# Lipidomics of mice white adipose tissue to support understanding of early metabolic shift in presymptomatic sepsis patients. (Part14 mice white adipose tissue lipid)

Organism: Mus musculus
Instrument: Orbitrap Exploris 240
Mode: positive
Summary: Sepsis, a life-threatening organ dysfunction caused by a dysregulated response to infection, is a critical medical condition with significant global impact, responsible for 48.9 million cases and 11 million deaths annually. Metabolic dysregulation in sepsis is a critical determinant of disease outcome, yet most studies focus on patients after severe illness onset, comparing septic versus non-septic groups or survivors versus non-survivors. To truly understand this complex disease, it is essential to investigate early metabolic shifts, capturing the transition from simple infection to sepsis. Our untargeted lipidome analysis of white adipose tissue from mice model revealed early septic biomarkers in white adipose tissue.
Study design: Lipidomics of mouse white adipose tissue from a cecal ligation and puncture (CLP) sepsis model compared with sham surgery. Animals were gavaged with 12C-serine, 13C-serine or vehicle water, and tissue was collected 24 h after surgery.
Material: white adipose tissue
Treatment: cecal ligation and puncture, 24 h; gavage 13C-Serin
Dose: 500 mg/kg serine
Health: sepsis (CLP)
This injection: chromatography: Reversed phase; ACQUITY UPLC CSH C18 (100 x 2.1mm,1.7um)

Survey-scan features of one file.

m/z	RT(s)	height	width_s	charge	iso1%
730.245	256	4.5e5	5	1	71
685.187	257	3.7e5	4	1	66
758.276	257	3.2e5	4	1	76
443.389	259	2.0e5	4	1	30
381.315	262	4.9e5	4	1	37
781.192	262	2.3e5	11	-	-
726.530	263	1.3e6	5	1	45
670.468	263	8.6e5	5	1	50
822.147	263	5.5e5	5	1	74
698.499	263	3.1e5	5	1	46
728.143	264	2.2e5	8	-	-
498.416	264	2.1e5	4	1	34
714.250	264	2.0e5	5	1	66
790.212	264	1.5e6	7	1	71
503.887	264	1.4e6	5	2	61
1006.768	264	4.8e5	5	1	65
783.110	265	4.6e5	6	1	69
729.142	265	2.1e5	7	1	55
818.239	265	1.9e5	7	-	-
804.227	266	4.7e5	6	1	76
727.143	266	3.2e5	8	-	-
730.245	266	4.9e5	5	-	-
731.246	266	3.8e5	5	1	69
496.472	266	3.7e5	5	1	37
808.223	266	2.1e5	8	1	59
667.177	267	5.8e5	6	1	65
780.191	267	3.0e5	11	-	-
758.276	267	2.4e5	8	1	70
782.190	267	2.0e5	11	1	53
422.399	268	1.4e6	5	1	33
355.070	268	2.7e5	6	1	35
371.101	269	2.1e6	5	1	35
445.120	269	8.9e5	5	1	40
580.228	269	3.3e5	5	1	52
972.163	270	3.1e5	5	1	82
446.315	270	1.1e6	5	1	30
462.289	270	2.9e5	5	1	35
482.387	270	1.9e5	5	1	49
205.122	271	6.9e5	5	1	17
497.423	271	2.0e5	6	1	39
806.508	272	3.0e5	5	1	52
843.602	272	2.1e6	4	1	60
857.615	272	1.6e6	4	1	57
842.579	272	4.0e5	5	-	-
828.565	272	3.4e5	5	-	-
219.174	272	3.1e5	3	-	-
815.568	272	2.1e5	4	1	46
827.567	272	2.1e5	4	-	-
376.313	274	2.2e6	5	2	57
227.451	274	4.7e5	3	-	-
823.603	274	4.1e5	5	1	53
412.306	274	2.1e5	5	2	74
595.137	275	2.1e6	5	1	53
654.210	275	2.8e5	4	1	56
640.195	275	1.4e6	3	1	55
299.062	275	3.9e5	5	1	20
222.112	275	1.9e5	33	-	-
658.439	278	1.9e5	5	1	48
227.452	286	1.0e6	5	-	-
223.063	286	8.1e5	6	-	-
359.028	287	1.8e6	4	-	-
430.089	287	7.6e5	6	-	-
389.112	287	2.1e6	5	-	-
790.248	287	1.8e6	5	1	66
519.139	287	1.6e6	4	1	45
429.089	287	1.5e6	5	-	-
268.978	287	1.4e6	3	-	-
779.137	287	1.3e6	4	-	-
503.107	287	1.1e6	5	-	-
227.022	287	7.3e5	4	-	-
285.010	287	7.1e5	5	-	-
817.259	288	1.6e6	5	-	-
356.070	288	1.3e6	4	-	-
227.448	288	1.2e6	3	-	-
297.082	288	7.7e5	6	-	-
837.292	289	1.1e6	7	-	-
225.043	289	8.7e5	6	-	-
698.499	290	1.4e6	4	1	42
703.214	290	5.9e5	15	-	-
653.441	291	1.0e6	3	-	-
712.515	291	8.8e5	3	-	-
496.421	291	1.9e5	3	-	-
484.384	292	2.0e5	22	-	-
751.620	293	2.4e6	5	1	51
552.197	293	2.2e6	5	1	52
376.313	293	1.5e6	5	2	51
446.121	293	3.6e5	6	-	-
555.197	293	2.1e5	5	-	-
240.096	293	1.8e5	78	-	-
912.196	294	2.0e5	3	-	-
790.211	297	9.8e5	6	-	-
791.212	297	8.4e5	6	1	75
745.154	297	6.4e5	5	1	74
783.110	297	4.4e5	5	1	77
804.225	297	2.9e5	5	-	-
645.476	299	1.2e6	6	2	84
836.199	299	7.9e5	5	1	84
430.653	299	4.9e5	5	3	96
740.603	299	2.2e5	13	1	37
379.014	299	2.0e5	3	-	-
752.546	300	2.2e5	5	1	56
519.139	302	6.0e5	5	1	46
503.108	302	2.8e5	5	1	46
754.538	303	2.4e5	9	1	65
878.570	305	1.8e5	6	1	59
804.554	307	2.7e5	7	1	53
429.373	309	3.9e5	5	1	39
675.544	309	2.6e5	7	1	51
684.454	311	2.3e5	5	1	45
535.170	312	2.3e5	6	-	-
926.249	313	3.0e5	6	1	93
383.331	315	3.2e5	5	1	35
645.476	315	3.8e5	7	2	71
686.182	317	1.0e6	5	1	66
669.155	317	3.7e5	5	1	68
780.554	319	1.2e6	7	1	49
767.135	319	7.2e5	5	1	63
819.242	319	4.5e5	5	1	73
804.226	320	1.3e6	5	1	70
783.110	320	9.1e5	5	1	73
818.241	320	5.1e5	5	-	-
745.154	320	2.3e5	5	1	68
462.147	321	1.5e6	7	1	41
445.120	321	8.6e5	12	1	43
701.559	322	1.9e6	7	1	44
612.200	322	2.4e5	7	1	53
854.569	326	1.5e6	6	1	55
426.431	326	4.0e5	5	1	34
804.553	326	3.0e5	11	1	70
355.070	327	7.1e5	5	1	26
691.171	327	3.0e5	5	1	69
299.062	327	2.7e5	5	-	-
526.431	327	2.3e5	46	-	-
468.389	327	2.2e5	78	-	-
926.250	327	2.1e5	8	1	88
808.512	327	2.0e5	6	1	57
832.295	327	1.9e5	6	1	81
697.253	327	1.9e5	5	-	-
912.197	327	1.7e6	5	1	84
712.292	327	7.4e5	4	1	49
968.260	327	4.9e5	5	1	69
726.305	327	4.2e5	5	1	68
671.182	327	3.4e5	5	1	61
577.126	327	2.3e5	5	1	49
711.268	327	2.3e5	5	-	-
698.274	328	2.5e6	5	1	63
684.454	328	1.5e6	5	1	49
202.078	328	1.5e6	5	1	15
611.365	328	6.6e5	5	1	57
940.229	328	4.7e5	5	1	78
203.086	328	3.0e5	5	-	-
419.314	328	2.8e5	8	-	-
242.121	328	1.9e5	76	-	-
744.261	328	1.8e5	23	-	-
704.523	329	3.0e5	13	1	42
805.264	329	2.4e5	5	-	-
804.264	329	2.3e5	5	-	-
656.424	329	2.3e5	4	-	-
716.229	329	6.7e5	5	1	69
556.442	329	1.8e5	76	-	-
383.331	330	1.3e6	5	1	28
837.620	330	5.4e5	6	1	48
834.528	332	2.0e5	10	1	59
1034.798	334	3.8e5	6	1	67
517.903	334	1.6e6	5	2	63
876.562	334	4.7e5	6	1	53
767.136	334	2.9e5	5	1	65
762.180	335	2.2e6	5	1	71
790.212	335	9.0e5	6	1	67
754.538	335	3.7e5	7	1	53
804.225	335	3.7e5	5	1	77
818.240	335	3.6e5	5	1	71
783.110	335	3.1e5	5	1	66
345.604	335	1.9e5	6	3	83
788.269	340	2.0e5	5	1	73
526.449	340	4.9e5	5	1	43
531.402	340	3.4e5	6	1	36
547.376	341	1.9e5	5	1	33
912.197	342	1.3e6	7	1	84
940.228	342	5.3e5	7	1	87
612.200	342	2.9e5	7	-	-
613.201	342	2.0e5	7	-	-
968.260	343	5.4e5	7	1	85
954.243	343	1.9e5	6	1	83
830.569	344	2.2e6	12	1	55
754.562	345	9.9e5	5	1	51
698.499	345	6.3e5	6	1	54
726.531	345	2.8e5	5	1	45
902.575	346	5.4e5	5	1	52
834.529	346	2.0e5	7	1	62
742.245	347	2.3e6	5	1	70
714.214	347	4.2e5	7	1	71
836.199	348	1.3e6	5	1	71
780.554	348	1.0e6	13	1	52
864.231	348	2.7e5	5	1	80
730.538	348	1.8e6	8	1	48
784.514	348	2.4e5	7	1	57
525.381	351	2.6e5	7	-	-
940.228	352	6.8e5	7	1	84
912.197	352	2.6e6	6	1	77
